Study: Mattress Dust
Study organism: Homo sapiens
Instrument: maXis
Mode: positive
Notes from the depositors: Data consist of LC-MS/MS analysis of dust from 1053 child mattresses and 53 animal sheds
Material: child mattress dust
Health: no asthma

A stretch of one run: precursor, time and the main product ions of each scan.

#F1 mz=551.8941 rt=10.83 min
133.087:1.000
144.076:0.231
166.093:0.238
177.111:0.656
188.104:0.227
289.168:0.233
333.188:0.209
377.212:0.264

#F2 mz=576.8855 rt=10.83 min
98.985:0.072
133.086:0.100
177.116:0.095
221.140:0.088
377.214:0.063
569.315:0.074
576.885:1.000

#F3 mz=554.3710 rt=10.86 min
133.087:0.082
144.076:0.097
177.112:0.101
221.134:0.041
333.188:0.038
421.237:0.055
525.283:0.045
554.368:1.000

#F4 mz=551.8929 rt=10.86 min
133.085:1.000
177.111:0.915
188.103:0.365
333.192:0.343
377.217:0.550

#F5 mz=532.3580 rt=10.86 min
133.087:0.067
144.076:0.042
166.092:0.048
532.356:1.000

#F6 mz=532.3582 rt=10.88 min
133.085:0.066
144.076:0.043
166.091:0.075
177.114:0.053
331.170:0.039
333.196:0.049
377.218:0.052
525.284:0.061
532.358:1.000

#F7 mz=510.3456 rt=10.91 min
144.075:0.056
166.088:0.094
177.114:0.057
221.141:0.067
333.182:0.040
421.233:0.044
510.346:1.000

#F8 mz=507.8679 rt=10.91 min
133.087:0.788
144.078:1.000
166.091:0.576
177.110:0.823
221.140:0.463
377.210:0.602
421.244:0.459
481.265:0.619

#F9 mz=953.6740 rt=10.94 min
953.673:1.000

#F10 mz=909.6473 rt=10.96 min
133.086:0.035
909.647:1.000

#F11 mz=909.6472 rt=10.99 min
909.646:1.000

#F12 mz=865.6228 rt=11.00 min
865.621:1.000

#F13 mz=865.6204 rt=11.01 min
865.621:1.000
865.850:0.014

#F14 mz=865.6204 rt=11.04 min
865.619:1.000

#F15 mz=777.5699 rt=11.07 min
133.084:0.009
184.076:0.009
773.638:0.011
774.616:0.014
775.574:0.009
777.569:1.000

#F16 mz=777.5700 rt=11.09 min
177.113:0.008
184.073:0.010
773.623:0.007
774.623:0.007
777.569:1.000

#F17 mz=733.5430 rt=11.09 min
133.088:0.013
184.074:0.013
731.521:0.016
733.543:1.000

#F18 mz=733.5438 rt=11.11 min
184.075:0.008
731.528:0.006
733.543:1.000

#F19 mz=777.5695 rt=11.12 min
133.089:0.021
184.074:0.023
777.569:1.000

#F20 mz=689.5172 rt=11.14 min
687.506:0.006
689.518:1.000

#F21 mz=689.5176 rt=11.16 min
687.493:0.015
689.517:1.000

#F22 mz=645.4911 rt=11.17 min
645.491:1.000

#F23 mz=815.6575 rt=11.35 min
339.326:0.056
813.575:0.046
815.659:1.000

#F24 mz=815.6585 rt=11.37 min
339.330:0.064
815.656:1.000

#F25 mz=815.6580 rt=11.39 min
339.327:0.045
815.659:1.000

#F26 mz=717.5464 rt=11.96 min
714.518:0.057
715.513:0.045
717.549:1.000

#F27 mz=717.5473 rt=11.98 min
283.261:0.066
714.515:0.052
715.517:0.043
717.547:1.000

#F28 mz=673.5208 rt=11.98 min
283.263:0.048
673.521:1.000

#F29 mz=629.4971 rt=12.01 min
627.480:0.036
629.497:1.000

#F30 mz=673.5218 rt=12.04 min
283.264:0.076
670.491:0.041
671.492:0.044
673.522:1.000

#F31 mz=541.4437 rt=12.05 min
539.583:0.018
541.444:1.000

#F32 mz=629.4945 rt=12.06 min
283.263:0.061
629.494:1.000

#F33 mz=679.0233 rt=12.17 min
199.173:0.159
255.237:0.149
283.264:1.000
284.265:0.254
677.485:0.380

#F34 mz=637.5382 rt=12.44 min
283.271:0.033
635.517:0.033
637.536:1.000

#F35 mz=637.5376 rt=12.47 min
283.267:0.038
637.536:1.000

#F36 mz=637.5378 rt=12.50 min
283.262:0.029
635.507:0.027
637.538:1.000

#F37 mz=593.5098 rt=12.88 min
591.503:0.033
593.510:1.000

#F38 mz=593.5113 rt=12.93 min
591.587:0.046
593.512:1.000

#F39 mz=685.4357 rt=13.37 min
609.399:0.052
685.433:1.000
